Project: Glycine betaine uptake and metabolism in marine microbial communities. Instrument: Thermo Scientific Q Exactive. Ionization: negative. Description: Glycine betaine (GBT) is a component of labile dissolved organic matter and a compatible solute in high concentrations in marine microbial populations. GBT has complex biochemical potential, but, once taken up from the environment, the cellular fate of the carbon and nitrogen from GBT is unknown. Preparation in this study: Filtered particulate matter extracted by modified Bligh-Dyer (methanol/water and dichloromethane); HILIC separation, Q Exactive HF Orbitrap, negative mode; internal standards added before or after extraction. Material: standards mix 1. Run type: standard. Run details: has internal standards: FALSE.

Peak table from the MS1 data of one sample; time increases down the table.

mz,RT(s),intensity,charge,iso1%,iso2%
108.0556,291,2.3e5,-,-,-
125.0346,291,1.7e5,-,-,-
97.0396,291,1.4e5,-,-,-
116.0244,291,1.3e5,-,-,-
61.0172,294,8.1e5,-,-,-
114.9351,294,7.2e5,-,-,-
103.0389,294,1.3e5,-,-,-
115.0753,295,4.9e5,-,-,-
183.9738,296,6.4e5,-,-,-
157.0115,296,1.2e5,-,-,-
60.9819,297,8.1e5,-,-,-
79.9561,297,1.1e5,-,-,-
228.0700,297,1.1e5,-,-,-
74.9895,297,1.9e5,-,-,-
214.0801,297,1.8e5,-,-,-
172.9573,297,1.7e5,-,-,-
281.2487,298,1.2e5,-,-,-
336.3276,299,1.4e5,-,-,-
96.9763,300,1.9e5,-,-,-
100.0393,300,1.0e5,-,-,-
239.1067,300,9.5e4,-,-,-
132.0557,302,6.5e5,-,-,-
145.0510,302,4.3e5,-,-,-
163.0615,302,3.8e5,-,-,-
133.0510,302,2.5e5,-,-,-
110.0349,302,2.1e5,-,-,-
61.9981,302,1.9e5,-,-,-
239.1399,302,1.7e5,-,-,-
121.0509,303,2.8e5,-,-,-
264.1092,303,2.1e5,-,-,-
175.0618,304,1.2e5,-,-,-
92.0242,305,4.9e5,-,-,-
61.0269,305,2.9e5,-,-,-
560.8761,305,1.9e5,-,-,-
96.9589,305,1.9e5,-,-,-
68.0130,307,2.9e5,-,-,-
102.0549,308,1.1e5,-,-,-
281.2488,308,1.1e5,-,-,-
238.1279,309,7.8e4,-,-,-
88.0028,310,1.5e5,-,-,-
134.0350,311,2.3e5,-,-,-
89.0232,313,9.6e5,-,-,-
316.1516,314,2.0e5,-,-,-
208.0613,315,7.7e4,-,-,-
60.8695,316,6.4e5,-,-,-
128.0343,316,1.4e5,-,-,-
76.9688,317,4.7e5,-,-,-
336.3274,317,1.3e5,-,-,-
130.0401,317,3.1e5,-,-,-
61.0269,317,2.9e5,-,-,-
60.9746,318,1.5e5,-,-,-
114.9351,319,6.3e5,-,-,-
131.0354,319,1.8e5,-,-,-
61.0097,319,1.8e5,-,-,-
135.9441,321,4.0e5,-,-,-
60.8695,322,6.2e5,-,-,-
227.8879,323,1.6e5,-,-,-
82.0399,325,8.8e5,-,-,-
132.0557,325,7.1e5,-,-,-
91.0290,325,6.8e5,-,-,-
65.0133,325,6.2e5,-,-,-
92.0242,325,5.6e5,-,-,-
145.0510,325,4.9e5,-,-,-
82.0286,325,4.3e5,-,-,-
120.0556,325,3.7e5,-,-,-
68.0130,325,3.4e5,-,-,-
81.0446,325,3.2e5,-,-,-
163.0616,325,3.0e5,-,-,-
135.0433,325,3.0e5,-,-,-
111.0553,325,2.6e5,-,-,-
124.0506,325,2.5e5,-,-,-
114.0185,325,2.4e5,-,-,-
110.0348,325,2.3e5,-,-,-
95.0239,325,2.1e5,-,-,-
107.0240,325,1.5e5,-,-,-
123.0554,326,3.4e5,-,-,-
197.0424,326,2.5e5,-,-,-
171.0667,326,2.3e5,-,-,-
118.0400,326,2.3e5,-,-,-
189.0774,326,1.7e5,-,-,-
376.1230,327,1.8e5,-,-,-
141.0005,327,1.0e5,-,-,-
293.1761,328,3.7e5,-,-,-
88.0473,329,2.0e5,-,-,-
165.0186,329,1.7e5,-,-,-
239.1127,329,9.4e4,-,-,-
227.2014,330,1.6e5,-,-,-
325.1845,330,1.5e5,-,-,-
162.0665,330,1.1e5,-,-,-
135.0496,332,8.9e5,-,-,-
204.0874,332,1.3e5,-,-,-
248.1504,333,1.6e5,-,-,-
100.9844,334,2.0e5,-,-,-
61.0067,334,1.4e5,-,-,-
61.0430,335,1.2e5,-,-,-
208.0612,335,1.0e5,-,-,-
292.1405,336,4.8e5,-,-,-
87.0076,336,1.8e5,-,-,-
72.0079,336,1.3e5,-,-,-
61.0360,337,2.4e5,-,-,-
167.0177,337,2.3e5,-,-,-
149.9983,337,2.0e5,-,-,-
186.1494,338,3.4e5,-,-,-
132.0557,338,9.0e5,-,-,-
145.0510,338,6.2e5,-,-,-
120.0556,338,4.9e5,-,-,-
105.0447,338,3.9e5,-,-,-
121.0509,338,3.9e5,-,-,-
148.0507,338,3.1e5,-,-,-
157.0511,338,2.7e5,-,-,-
159.0668,338,2.6e5,-,-,-
150.0663,338,2.5e5,-,-,-
336.3275,338,1.3e5,-,-,-
60.9567,339,3.0e5,-,-,-
114.9351,340,6.8e5,-,-,-
166.0253,340,2.5e5,-,-,-
154.0866,340,1.6e5,-,-,-
61.0367,340,1.3e5,-,-,-
92.0494,340,1.3e5,-,-,-
523.2880,342,1.8e5,-,-,-
91.0388,342,1.2e5,-,-,-
160.0971,343,1.6e5,-,-,-
102.0549,343,1.4e5,-,-,-
96.9589,343,1.4e5,-,-,-
132.0557,344,8.2e5,-,-,-
118.0400,344,3.6e5,-,-,-
131.0353,344,2.5e5,-,-,-
214.0800,344,1.7e5,-,-,-
230.1396,345,4.7e5,-,-,-
290.0646,345,2.6e5,-,-,-
97.0395,347,1.0e5,-,-,-
239.1127,347,9.2e4,-,-,-
60.8695,347,5.0e5,-,-,-
281.2488,347,9.3e4,-,-,-
147.0442,348,1.5e5,-,-,-
61.0103,349,1.2e5,-,-,-
60.9735,349,1.2e5,-,-,-
109.0396,350,9.3e5,-,-,-
136.0506,350,3.0e5,-,-,-
163.0617,350,3.0e5,-,-,-
110.0348,350,2.3e5,-,-,-
138.0663,350,2.2e5,-,-,-
162.0665,350,1.4e5,-,-,-
239.1064,350,9.4e4,-,-,-
123.9009,350,8.4e4,-,-,-
145.0510,351,4.6e5,-,-,-
175.0619,351,1.9e5,-,-,-
96.9589,351,1.3e5,-,-,-
177.0773,351,1.2e5,-,-,-
107.0240,351,1.1e5,-,-,-
91.0290,352,7.3e5,-,-,-
82.0399,352,7.3e5,-,-,-
65.0133,352,6.3e5,-,-,-
92.0242,352,5.8e5,-,-,-
68.0130,352,3.5e5,-,-,-
82.0286,352,2.9e5,-,-,-
95.0239,352,2.5e5,-,-,-
81.0446,352,2.1e5,-,-,-
124.0506,352,2.1e5,-,-,-
159.0668,352,2.1e5,-,-,-
122.0348,352,1.8e5,-,-,-
108.0555,352,1.7e5,-,-,-
99.0188,352,1.6e5,-,-,-
100.0393,352,1.2e5,-,-,-
125.0346,352,7.6e4,-,-,-
132.0557,353,6.7e5,-,-,-
120.0556,353,4.4e5,-,-,-
130.0400,353,3.6e5,-,-,-
172.0067,353,3.2e5,-,-,-
148.0507,353,2.6e5,-,-,-
97.0396,353,1.6e5,-,-,-
96.0556,353,1.1e5,-,-,-
188.0926,353,8.6e4,-,-,-
141.0005,354,1.1e5,-,-,-
60.8695,356,5.6e5,-,-,-
165.0742,356,3.5e5,-,-,-
560.8759,356,1.8e5,-,-,-
283.6375,356,7.8e4,-,-,-
61.0359,356,2.1e5,-,-,-
126.9862,356,2.1e5,-,-,-
325.1846,356,1.1e5,-,-,-
135.0656,356,9.3e4,-,-,-
227.8821,357,1.9e5,-,-,-
114.9351,359,6.4e5,-,-,-
147.0442,359,1.3e5,-,-,-
116.9334,360,3.6e5,-,-,-
138.0187,360,1.4e5,-,-,-
60.8695,362,4.7e5,-,-,-
99.0188,363,1.3e5,-,-,-
281.2487,363,9.3e4,-,-,-
222.9699,363,8.0e4,-,-,-
61.0016,365,6.5e5,-,-,-
114.9352,365,6.4e5,-,-,-
87.0073,365,9.3e4,-,-,-
100.0393,365,7.3e4,-,-,-
214.0799,367,2.1e5,-,-,-
96.9589,367,1.6e5,-,-,-
213.0734,368,1.4e5,-,-,-
72.0079,368,1.3e5,-,-,-
65.0133,370,2.9e5,-,-,-
